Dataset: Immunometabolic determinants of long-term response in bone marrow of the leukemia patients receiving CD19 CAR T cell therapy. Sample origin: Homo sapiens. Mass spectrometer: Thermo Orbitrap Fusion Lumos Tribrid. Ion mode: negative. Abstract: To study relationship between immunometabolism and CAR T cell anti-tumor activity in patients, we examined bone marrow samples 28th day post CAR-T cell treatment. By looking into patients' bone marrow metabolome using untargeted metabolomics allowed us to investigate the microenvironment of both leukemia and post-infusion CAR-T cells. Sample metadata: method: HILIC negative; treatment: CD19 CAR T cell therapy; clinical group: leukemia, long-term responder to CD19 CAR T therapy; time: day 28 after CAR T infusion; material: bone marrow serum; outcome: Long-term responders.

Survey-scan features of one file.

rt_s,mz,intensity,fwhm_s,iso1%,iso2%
16,101.024,1.8e5,48,-,-
17,87.009,3.1e5,48,-,-
17,103.040,2.0e5,45,-,-
18,299.075,8.2e4,46,-,-
19,329.153,9.9e4,46,-,-
20,309.171,6.3e5,48,-,-
20,327.191,9.1e4,46,-,-
20,166.015,1.2e5,48,-,-
20,407.188,9.6e4,46,-,-
22,185.963,8.7e4,44,-,-
22,116.072,1.0e5,48,-,-
25,290.176,1.1e5,47,-,-
26,165.019,1.6e5,48,-,-
28,171.066,7.9e4,46,-,-
28,239.129,1.2e5,48,-,-
29,199.134,9.5e4,48,-,-
30,227.165,9.8e4,47,-,-
31,269.212,2.8e5,48,-,-
31,299.259,1.0e5,48,-,-
31,171.028,8.6e4,43,-,-
32,129.056,3.9e5,47,-,-
32,289.992,3.3e5,48,-,-
32,119.976,1.0e5,47,-,-
32,121.944,9.0e4,45,-,-
32,235.121,2.9e5,48,-,-
32,143.071,1.4e5,48,-,-
33,284.083,9.9e4,48,-,-
33,255.197,9.7e4,47,-,-
33,236.105,1.1e6,48,-,-
33,340.203,4.1e5,49,12,-
33,313.165,2.3e5,48,-,-
33,227.973,1.9e5,48,-,-
33,310.174,1.2e5,47,-,-
34,242.176,1.0e6,48,-,-
34,221.155,1.0e6,48,-,-
34,113.989,2.9e5,50,-,-
34,375.179,2.4e5,47,23,-
34,178.994,1.4e5,48,-,-
35,158.912,1.3e5,48,-,-
36,233.155,2.9e5,48,-,-
36,186.114,1.4e5,47,-,-
36,131.035,8.8e4,14,-,-
38,112.989,3.1e5,48,-,-
38,277.145,7.8e4,46,-,-
39,294.179,7.4e5,48,12,-
39,327.180,2.1e5,48,-,-
39,288.009,2.0e5,47,-,-
39,158.945,1.4e5,47,-,-
39,89.027,1.3e5,6,-,-
39,299.149,1.2e5,46,-,-
39,313.175,9.8e4,47,-,-
39,311.185,8.0e4,46,-,-
39,277.183,2.0e5,48,-,-
39,305.216,1.6e5,48,-,-
39,237.109,1.5e5,47,-,-
39,341.196,9.8e4,48,-,-
39,313.239,8.7e4,47,-,-
40,114.934,4.0e5,48,-,-
40,138.020,1.7e5,48,-,-
40,113.994,1.6e5,9,-,-
40,243.160,1.5e5,48,-,-
40,378.154,1.0e5,47,-,-
40,289.999,2.9e5,48,-,-
40,115.004,1.8e5,48,-,-
40,207.139,1.4e5,48,-,-
40,136.991,1.1e5,48,-,-
40,104.010,1.0e5,45,-,-
40,105.016,7.9e4,45,-,-
41,103.004,2.0e5,48,-,-
41,229.145,1.1e5,47,-,-
42,220.147,3.1e5,48,-,-
42,118.927,2.5e5,48,-,-
42,291.200,1.9e5,48,-,-
42,160.935,1.1e5,47,-,-
42,498.931,1.1e6,3,-,-
42,163.076,5.6e5,49,-,-
42,201.957,2.7e5,47,-,-
42,265.075,1.8e5,48,-,-
42,98.025,1.4e5,48,-,-
42,185.082,8.4e4,47,-,-
43,312.172,9.3e5,48,-,-
43,398.937,5.5e5,3,-,-
43,112.015,4.7e5,48,-,-
43,171.078,1.8e5,48,-,-
43,122.976,1.6e5,48,-,-
43,288.013,1.5e5,47,-,-
43,173.118,8.2e4,47,-,-
43,223.134,7.8e4,47,-,-
43,159.939,7.9e5,49,-,-
43,99.926,4.6e5,49,-,-
43,288.002,1.4e5,47,-,-
43,246.950,8.7e4,2,-,-
44,253.083,3.1e5,3,-,-
44,271.228,1.5e5,47,-,-
44,285.888,1.5e5,47,-,-
44,185.118,1.2e5,48,-,-
44,353.826,1.0e5,3,-,-
44,98.949,9.3e4,19,-,-
44,179.071,8.4e4,46,-,-
45,222.158,1.7e5,47,-,-
45,214.145,1.0e5,47,-,-
45,222.992,9.7e4,3,-,-
45,473.234,1.2e6,3,30,-
45,308.840,9.4e5,3,-,-
45,495.315,7.9e5,3,28,-
45,280.952,5.1e5,3,-,-
45,279.995,2.0e5,2,-,-
45,112.990,1.4e5,48,-,-
46,509.331,1.1e6,2,30,-
46,117.929,9.2e5,49,-,-
46,489.278,6.7e5,3,30,-
46,222.974,4.4e5,3,-,-
46,171.103,4.4e5,48,-,-
46,156.945,3.6e5,47,-,-
46,239.067,3.6e5,3,-,-
46,257.013,3.6e5,4,11,-
46,208.976,3.3e5,4,-,-
46,182.989,3.2e5,55,-,-
46,285.077,2.3e5,3,-,-
46,259.028,2.3e5,5,-,-
46,413.201,1.8e5,2,-,-
46,224.935,1.8e5,2,-,-
46,283.110,1.7e5,3,-,-
46,399.185,1.4e5,2,-,-
46,217.042,1.4e5,47,-,-
46,258.992,1.3e5,3,-,-
46,160.911,1.3e5,48,-,-
46,159.943,1.2e5,47,-,-
46,271.028,1.1e5,3,-,-
46,240.913,1.1e5,3,-,-
46,273.007,8.3e4,5,-,-
46,210.947,8.2e4,3,-,-
46,385.169,1.0e6,2,20,-
46,217.018,6.6e5,3,-,-
46,211.025,4.7e5,3,-,-
46,293.013,3.8e5,2,-,-
46,249.007,1.4e5,3,-,-
46,261.043,1.3e5,4,-,-
46,114.949,1.3e5,46,-,-
46,276.871,1.1e5,2,-,-
46,263.005,9.3e4,3,-,-
46,158.943,8.8e4,47,-,-
46,261.007,7.8e4,4,-,-
47,437.055,1.1e6,3,24,-
47,410.164,7.2e5,3,30,-
47,215.002,5.8e5,4,-,-
47,234.974,2.7e5,6,-,-
47,163.040,1.7e5,2,-,-
47,124.017,1.5e5,3,-,-
47,135.045,1.1e5,48,-,-
47,139.040,8.8e4,3,-,-
47,278.916,1.2e6,3,-,-
47,368.976,1.1e6,2,-,-
47,421.060,1.1e6,3,21,-
47,412.967,6.5e5,2,-,-
47,309.008,3.9e5,3,-,-
47,230.930,3.5e5,2,-,-
47,186.980,3.1e5,2,-,-
47,228.160,2.4e5,48,-,-
47,437.954,2.2e5,2,-,-
47,249.023,1.8e5,2,-,-
47,147.081,1.1e5,2,-,-
48,123.045,8.6e5,3,7,-
48,359.117,6.7e5,2,-,-
48,323.023,5.8e5,2,13,-
48,125.024,3.8e5,3,-,-
48,259.064,3.7e5,2,-,-
48,221.009,2.8e5,3,-,-
48,206.952,2.5e5,2,-,-
48,323.071,2.1e5,3,-,-
48,220.968,1.3e5,2,-,-
48,174.934,1.0e5,48,-,-
48,178.948,8.4e4,3,-,-
48,160.943,8.4e4,46,-,-
49,320.085,6.6e5,2,-,-
49,264.001,6.3e5,2,-,-
49,230.997,3.9e5,3,-,-
49,309.044,2.8e5,2,-,-
49,248.990,2.5e5,2,-,-
49,243.033,2.5e5,2,-,-
49,239.002,2.2e5,3,-,-
49,283.028,1.9e5,2,-,-
49,396.147,1.8e5,32,-,-
49,393.172,1.6e5,46,-,-
49,253.018,1.4e5,2,-,-
49,287.003,9.3e4,48,-,-
49,429.196,6.2e5,2,-,-
49,378.102,3.8e5,2,-,-
49,245.013,2.6e5,2,-,-
49,216.854,1.6e5,24,-,-
49,353.216,9.7e4,47,-,-
49,122.025,8.5e4,5,-,-
50,230.013,1.2e6,3,-,-
50,352.086,1.1e6,2,-,-
50,286.932,1.1e6,7,-,-
50,180.883,6.3e5,8,-,-
50,206.976,5.1e5,9,-,-
50,448.113,3.0e5,3,-,-
51,178.296,1.1e6,2,-,-
51,171.984,1.0e6,2,-,-
